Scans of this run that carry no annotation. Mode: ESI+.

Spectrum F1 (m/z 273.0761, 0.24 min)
Product m/z:
156.0422; 184.0643; 187.0369; 205.0686; 273.0761
RelativeIntensity:
100; 7; 12; 10; 21

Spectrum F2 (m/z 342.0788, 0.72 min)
Product m/z:
86.0965; 260.0252; 278.0364; 279.0403; 296.0471; 301.0525; 302.0573; 309.1278; 319.0628; 342.0787
RelativeIntensity:
4; 7; 71; 4; 37; 100; 5; 5; 26; 5

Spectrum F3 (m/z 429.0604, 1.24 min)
Product m/z:
56.9651; 178.0499; 184.0282; 208.0282; 226.0387; 227.0422; 244.0493; 252.0180; 341.0806; 359.0912
RelativeIntensity:
18; 5; 8; 39; 100; 6; 9; 8; 11; 4

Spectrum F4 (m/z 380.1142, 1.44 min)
Product m/z:
190.0862; 226.0389; 245.0257; 257.0243; 287.0349; 288.0388; 299.0349; 300.0385; 317.0451; 335.0569
RelativeIntensity:
8; 7; 7; 17; 74; 8; 100; 8; 42; 11

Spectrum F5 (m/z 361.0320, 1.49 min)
Product m/z:
86.0963; 116.1070; 187.0579; 196.0946; 216.1238; 229.0655; 257.0900; 258.0939; 317.1499; 361.0325
RelativeIntensity:
1; 2; 1; 2; 2; 1; 1; 1; 2; 100

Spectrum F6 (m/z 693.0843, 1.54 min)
Product m/z:
357.0380; 358.0406; 359.0350; 360.0392
RelativeIntensity:
100; 22; 94; 7

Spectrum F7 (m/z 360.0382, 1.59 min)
Product m/z:
116.1071; 216.1234; 257.0898; 360.0381
RelativeIntensity:
2; 3; 7; 100

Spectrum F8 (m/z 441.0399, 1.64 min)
Product m/z:
103.0615; 317.0388; 318.0422; 335.0493; 379.0393; 380.0435; 441.0399
RelativeIntensity:
6; 100; 11; 18; 34; 4; 58

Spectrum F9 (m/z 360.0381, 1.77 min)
Product m/z:
116.1070; 216.1235; 257.0898; 360.0382
RelativeIntensity:
3; 4; 7; 100

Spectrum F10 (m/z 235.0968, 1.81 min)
Product m/z:
57.0702; 81.0699; 95.0856; 100.0759; 105.0700; 107.0858; 129.0702; 161.0594; 161.0959; 174.0674; 174.1127; 175.0752; 175.1115; 179.1068; 185.0597; 188.0705; 189.0908; 190.0850; 191.0704; 193.0488; 203.9973; 207.0652; 208.0969; 217.0504; 217.0855; 218.0868; 235.0947
RelativeIntensity:
5; 7; 4; 6; 4; 4; 4; 4; 17; 8; 7; 30; 5; 9; 13; 15; 36; 15; 18; 5; 4; 8; 5; 6; 100; 9; 69

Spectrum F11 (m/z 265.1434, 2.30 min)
Product m/z:
72.0809; 81.0700; 83.0492; 93.0700; 95.0856; 105.0699; 111.0442; 116.0707; 119.0856; 120.0809; 121.0649; 125.0058; 135.0806; 139.0395; 159.0804; 159.1169; 161.0961; 165.0911; 168.0783; 173.1324; 175.0753; 187.1119; 193.0862; 201.1274; 203.1068; 225.0735; 247.1320; 265.1439
RelativeIntensity:
18; 20; 17; 18; 21; 18; 19; 24; 25; 18; 18; 19; 31; 30; 21; 29; 21; 25; 19; 21; 37; 30; 33; 24; 34; 24; 32; 100

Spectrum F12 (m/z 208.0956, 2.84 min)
Product m/z:
107.0104; 120.0808; 121.0843; 124.0734; 161.0598; 162.0914; 166.0863; 208.0945
RelativeIntensity:
10; 100; 4; 19; 4; 22; 41; 12

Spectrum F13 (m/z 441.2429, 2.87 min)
Product m/z:
151.0728; 153.0884; 165.0884; 181.0834; 183.0991; 195.0991; 196.1025; 227.1252; 239.1253; 271.1515; 289.1617; 345.1644; 409.2169
RelativeIntensity:
22; 54; 64; 9; 55; 100; 5; 20; 4; 5; 4; 21; 9

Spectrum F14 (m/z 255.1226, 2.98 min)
Product m/z:
95.0491; 97.0648; 99.0440; 109.0648; 123.0441; 127.0754; 131.0855; 141.0547; 142.0498; 145.1012; 159.0804; 163.1117; 173.0961; 177.0909; 180.1017; 182.1176; 191.1067; 192.1116; 198.0636; 198.1125; 201.0911; 209.1142; 210.1124; 219.1015; 220.1051; 227.1389; 237.1119; 238.1073
RelativeIntensity:
9; 31; 5; 5; 100; 9; 6; 14; 7; 7; 12; 7; 25; 11; 7; 6; 92; 6; 7; 25; 19; 26; 50; 83; 6; 17; 56; 18

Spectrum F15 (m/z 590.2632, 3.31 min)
Product m/z:
240.0542; 258.0650; 276.0755; 405.1616; 406.1534; 407.1561; 424.1641; 425.1673; 447.1800
RelativeIntensity:
4; 33; 9; 9; 100; 11; 43; 5; 12

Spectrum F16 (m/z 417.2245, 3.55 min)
Product m/z:
72.0809; 86.0964; 167.0704; 173.0598; 177.0522; 181.0499; 185.1652; 188.0706; 216.1223; 237.1597; 245.1513; 246.1546; 247.1670; 259.1308; 263.1619; 264.1653; 270.1485; 277.1407; 315.1705; 339.1929; 343.1639; 357.2033; 399.1758; 399.2176; 400.2219; 417.2289
RelativeIntensity:
1; 2; 6; 1; 2; 1; 1; 1; 1; 1; 11; 1; 4; 1; 24; 2; 1; 1; 8; 2; 1; 1; 1; 8; 1; 100

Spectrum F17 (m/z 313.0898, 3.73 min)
Product m/z:
72.0809; 81.0700; 84.0808; 86.0965; 95.0856; 97.0649; 99.0442; 120.0809; 121.0764; 123.0442; 123.1168; 139.0751; 139.0870; 143.0946; 155.0315; 159.0654; 165.0549; 175.1120; 181.0480; 188.0737; 198.1130; 202.1079; 211.1446; 227.1427; 248.0997; 276.0957; 294.1426; 313.0900
RelativeIntensity:
30; 24; 10; 20; 12; 10; 10; 19; 29; 13; 22; 12; 11; 18; 22; 26; 19; 11; 20; 18; 11; 18; 22; 13; 12; 10; 29; 100

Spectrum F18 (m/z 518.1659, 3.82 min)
Product m/z:
153.0911; 198.1125; 199.1160; 231.0652; 303.0500
RelativeIntensity:
5; 100; 6; 5; 15

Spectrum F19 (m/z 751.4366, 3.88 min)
Product m/z:
247.1669; 387.2140; 388.2175
RelativeIntensity:
24; 100; 13

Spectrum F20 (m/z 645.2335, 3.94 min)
Product m/z:
336.0038; 345.0164; 374.0557; 392.0662; 393.0690; 448.1287; 449.1319
RelativeIntensity:
16; 6; 4; 95; 10; 100; 13

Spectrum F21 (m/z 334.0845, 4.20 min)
Product m/z:
158.9739; 252.0307; 270.0423; 271.0448; 288.0528; 289.0557; 293.0582; 294.0609; 311.0687; 317.0805; 334.0842
RelativeIntensity:
8; 7; 59; 4; 64; 5; 100; 9; 20; 5; 13

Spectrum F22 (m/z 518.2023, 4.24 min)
Product m/z:
198.1126; 217.0860; 243.0653; 244.0686; 261.0758; 303.0862
RelativeIntensity:
36; 5; 100; 8; 13; 8

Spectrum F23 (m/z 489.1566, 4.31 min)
Product m/z:
336.0038; 345.0165; 374.0558; 392.0662; 393.0691; 448.1288; 449.1320
RelativeIntensity:
21; 10; 6; 100; 12; 75; 12

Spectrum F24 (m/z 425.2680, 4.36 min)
Product m/z:
67.0544; 81.0699; 85.0648; 95.0492; 95.0855; 97.0648; 107.0855; 109.0649; 113.0597; 121.0648; 123.0804; 145.1012; 173.0961; 225.1275; 227.1432; 245.1535; 265.1588; 281.1516; 283.1693; 295.2050; 311.2005; 313.2163; 349.2158; 367.2264; 389.2469; 407.2579; 408.2614; 425.2641
RelativeIntensity:
19; 7; 64; 19; 10; 7; 9; 9; 48; 9; 14; 14; 18; 8; 9; 14; 24; 14; 46; 10; 19; 15; 8; 21; 18; 85; 16; 100

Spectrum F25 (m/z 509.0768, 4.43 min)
Product m/z:
330.9897; 331.9972; 347.9925; 348.9994; 383.0095; 396.9984; 409.9957; 414.0033; 452.0065; 453.0141; 454.0171; 509.0769
RelativeIntensity:
3; 4; 12; 4; 5; 8; 3; 3; 5; 69; 9; 100

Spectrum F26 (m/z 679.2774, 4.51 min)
Product m/z:
179.1066; 237.0798; 255.0904; 359.1162; 377.1269; 378.1303; 395.1378; 400.1427; 679.2775
RelativeIntensity:
6; 27; 14; 38; 100; 10; 4; 11; 62

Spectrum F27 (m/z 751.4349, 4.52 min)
Product m/z:
247.1669; 387.2140; 388.2175
RelativeIntensity:
30; 100; 14

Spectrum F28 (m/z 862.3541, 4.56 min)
Product m/z:
336.0038; 345.0163; 392.0662; 393.0690; 448.1287; 449.1318
RelativeIntensity:
12; 4; 82; 7; 100; 12

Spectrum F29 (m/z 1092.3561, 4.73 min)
Product m/z:
336.0037; 345.0163; 374.0556; 392.0661; 393.0688; 448.1285; 449.1316
RelativeIntensity:
16; 7; 4; 95; 9; 100; 12

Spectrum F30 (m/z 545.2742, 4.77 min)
Product m/z:
81.0699; 85.0648; 95.0493; 95.0856; 97.0649; 109.0649; 113.0597; 121.0648; 123.0805; 161.0961; 173.0963; 187.1118; 229.1588; 239.1432; 263.1432; 281.1539; 293.1900; 299.1642; 303.0656; 309.1847; 311.2006; 347.2003; 365.2109; 405.2422; 423.2527; 469.2220; 527.2628; 545.2705
RelativeIntensity:
11; 25; 11; 11; 11; 13; 16; 13; 19; 9; 15; 11; 11; 11; 11; 25; 16; 14; 12; 16; 18; 10; 20; 29; 30; 51; 21; 100

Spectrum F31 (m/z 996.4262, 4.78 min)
Product m/z:
267.1743; 336.0038; 345.0161; 353.2472; 392.0663; 393.0694; 448.1288; 449.1318; 695.3107
RelativeIntensity:
4; 11; 4; 4; 85; 8; 100; 13; 7

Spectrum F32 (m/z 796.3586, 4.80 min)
Product m/z:
230.0753; 242.0754; 258.0700; 262.1015; 307.0137; 335.0083; 336.0042; 374.0610; 384.1383; 391.0712; 392.0680; 393.0711; 402.1488; 419.1753; 429.1960; 448.1291; 449.1321; 459.2066; 460.2098; 569.2434; 599.2543; 600.2572
RelativeIntensity:
6; 5; 4; 14; 11; 9; 13; 5; 7; 33; 100; 13; 16; 5; 12; 76; 13; 50; 8; 7; 93; 20

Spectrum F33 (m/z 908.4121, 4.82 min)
Product m/z:
336.0038; 392.0664; 393.0692; 448.1289; 449.1320; 711.3057
RelativeIntensity:
10; 77; 12; 100; 17; 6

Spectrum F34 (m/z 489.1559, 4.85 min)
Product m/z:
336.0038; 345.0165; 350.0556; 374.0559; 392.0663; 393.0692; 448.1288; 449.1320
RelativeIntensity:
21; 10; 4; 6; 100; 13; 81; 13

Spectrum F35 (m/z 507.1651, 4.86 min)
Product m/z:
270.0425; 288.0529; 336.0042; 345.0168; 374.0558; 392.0666; 393.0691; 448.1292; 449.1323; 490.2628
RelativeIntensity:
5; 5; 19; 8; 5; 100; 11; 94; 12; 5

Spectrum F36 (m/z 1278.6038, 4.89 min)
Product m/z:
336.0039; 392.0663; 393.0692; 394.0443; 425.1278; 448.1291; 449.1332; 469.1542; 534.1902; 549.2287; 561.2119; 576.2277; 604.2228; 622.2326; 623.2361; 666.2593; 667.2625
RelativeIntensity:
9; 86; 8; 6; 7; 100; 10; 14; 6; 4; 6; 13; 22; 37; 7; 44; 7

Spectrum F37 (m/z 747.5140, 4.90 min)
Product m/z:
74.0237; 152.0342; 173.1325; 188.0555; 201.1639; 210.1125; 229.1951; 250.2531; 268.2636; 296.2584; 314.2690; 315.2723; 332.2795; 333.2831; 351.1612; 353.2000; 370.2376; 380.2222; 392.0667; 398.2328; 416.2430; 419.1757; 448.1291; 449.1320
RelativeIntensity:
9; 6; 5; 17; 5; 5; 6; 21; 23; 21; 100; 12; 48; 6; 9; 4; 7; 4; 13; 15; 15; 7; 15; 6

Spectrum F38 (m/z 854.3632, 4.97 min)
Product m/z:
147.1167; 307.0133; 313.0882; 335.0080; 336.0041; 391.0709; 392.0675; 393.0697; 394.1986; 406.0949; 416.1516; 434.0893; 438.2248; 439.2283; 448.1288; 449.1318; 450.1342; 511.2023; 539.1967; 597.2341; 598.2095; 599.2125; 657.2587; 658.2618
RelativeIntensity:
4; 6; 7; 4; 10; 14; 80; 25; 14; 9; 7; 20; 100; 30; 69; 32; 7; 4; 12; 6; 75; 16; 23; 6

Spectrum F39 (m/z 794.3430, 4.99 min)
Product m/z:
336.0038; 345.0165; 392.0664; 393.0691; 448.1289; 449.1320
RelativeIntensity:
13; 5; 88; 11; 100; 16

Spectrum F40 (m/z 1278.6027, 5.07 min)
Product m/z:
332.0816; 336.0038; 392.0663; 393.0689; 394.0446; 425.1279; 448.1292; 449.1331; 469.1542; 534.1899; 561.2122; 576.2277; 604.2229; 622.2325; 623.2365; 666.2592; 667.2621
RelativeIntensity:
4; 10; 91; 8; 6; 8; 100; 10; 16; 6; 6; 12; 21; 33; 6; 50; 9

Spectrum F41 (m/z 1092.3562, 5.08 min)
Product m/z:
336.0037; 345.0164; 374.0557; 392.0661; 393.0690; 448.1286; 449.1316
RelativeIntensity:
16; 6; 4; 89; 8; 100; 12

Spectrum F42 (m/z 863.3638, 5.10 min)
Product m/z:
332.0817; 336.0041; 345.0169; 374.0563; 392.0666; 393.0691; 394.0449; 425.1283; 448.1295; 449.1330; 469.1547; 534.1907; 576.2281; 604.2234; 605.2266; 622.2331; 623.2369; 666.2599; 667.2631
RelativeIntensity:
4; 13; 5; 4; 94; 8; 5; 6; 100; 11; 15; 4; 12; 20; 4; 21; 5; 21; 5

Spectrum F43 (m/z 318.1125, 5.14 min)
Product m/z:
236.0583; 254.0698; 272.0808; 273.0842; 277.0871; 290.0913; 295.0966
RelativeIntensity:
4; 12; 100; 6; 5; 29; 26

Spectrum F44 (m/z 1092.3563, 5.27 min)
Product m/z:
336.0036; 345.0162; 374.0557; 392.0660; 393.0688; 448.1285; 449.1315
RelativeIntensity:
16; 7; 5; 91; 9; 100; 12

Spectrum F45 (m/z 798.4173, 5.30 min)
Product m/z:
243.1355; 297.0533; 383.1827; 384.1862; 392.0668; 393.0694; 394.1986; 438.2249; 439.2282; 448.1289; 449.1319
RelativeIntensity:
4; 5; 18; 7; 8; 5; 15; 100; 16; 8; 7

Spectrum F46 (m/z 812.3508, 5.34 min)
Product m/z:
307.0136; 335.0086; 336.0042; 363.0755; 378.1359; 391.0709; 392.0673; 393.0697; 400.1325; 417.1620; 418.1431; 419.0907; 432.0964; 448.1290; 449.1319; 457.1921; 513.1809; 557.2061; 597.2384; 598.2418; 614.2357; 615.2475; 616.2512
RelativeIntensity:
16; 10; 12; 5; 7; 37; 88; 14; 5; 4; 7; 6; 5; 100; 19; 5; 11; 5; 26; 7; 5; 49; 12

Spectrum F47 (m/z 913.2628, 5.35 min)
Product m/z:
336.0039; 345.0163; 374.0558; 392.0662; 393.0690; 419.1760; 447.1217; 448.1287; 449.1319; 521.0665; 539.0774; 674.1439; 716.1550; 717.1578
RelativeIntensity:
15; 6; 4; 99; 12; 4; 8; 100; 16; 4; 7; 13; 62; 14

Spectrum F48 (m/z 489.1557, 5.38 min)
Product m/z:
336.0037; 345.0164; 374.0556; 392.0661; 393.0688; 448.1286; 449.1317
RelativeIntensity:
20; 9; 6; 100; 11; 82; 13

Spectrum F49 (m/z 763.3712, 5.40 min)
Product m/z:
229.0673; 243.0831; 261.1153; 277.0875; 279.1268; 280.1303; 291.1270; 295.0978; 297.1372; 302.1426; 309.0783; 371.1297; 385.1983; 392.0663; 393.0694; 399.1224; 401.1643; 402.1682; 417.1349; 418.1381; 419.1742; 420.1775; 435.1457; 442.1902; 443.1933; 448.1288; 449.1317; 763.3677
RelativeIntensity:
8; 6; 11; 16; 92; 9; 4; 6; 32; 12; 15; 5; 5; 6; 5; 5; 45; 6; 29; 8; 100; 16; 10; 23; 5; 6; 6; 71

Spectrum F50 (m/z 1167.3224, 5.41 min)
Product m/z:
362.0075; 467.0287; 468.0316; 523.0914; 524.0942
RelativeIntensity:
4; 39; 5; 100; 15

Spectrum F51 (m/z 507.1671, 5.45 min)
Product m/z:
86.0965; 129.0421; 186.1126; 187.1161; 304.0397; 315.0321; 336.0040; 345.0138; 374.0552; 392.0665; 393.0693; 448.1290; 449.1324; 467.0292; 489.0813
RelativeIntensity:
5; 7; 33; 4; 8; 8; 18; 8; 5; 100; 10; 97; 11; 10; 9

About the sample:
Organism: Alternaria
Instrument: Q Exactive
Study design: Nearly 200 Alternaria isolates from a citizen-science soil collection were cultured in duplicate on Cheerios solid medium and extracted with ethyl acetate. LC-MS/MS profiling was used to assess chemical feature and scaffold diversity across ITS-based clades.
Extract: ethyl acetate
Time: 3 weeks
Method: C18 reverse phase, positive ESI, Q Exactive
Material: fungal culture extract
Project: Chemical and Genetic Fungal Diversity
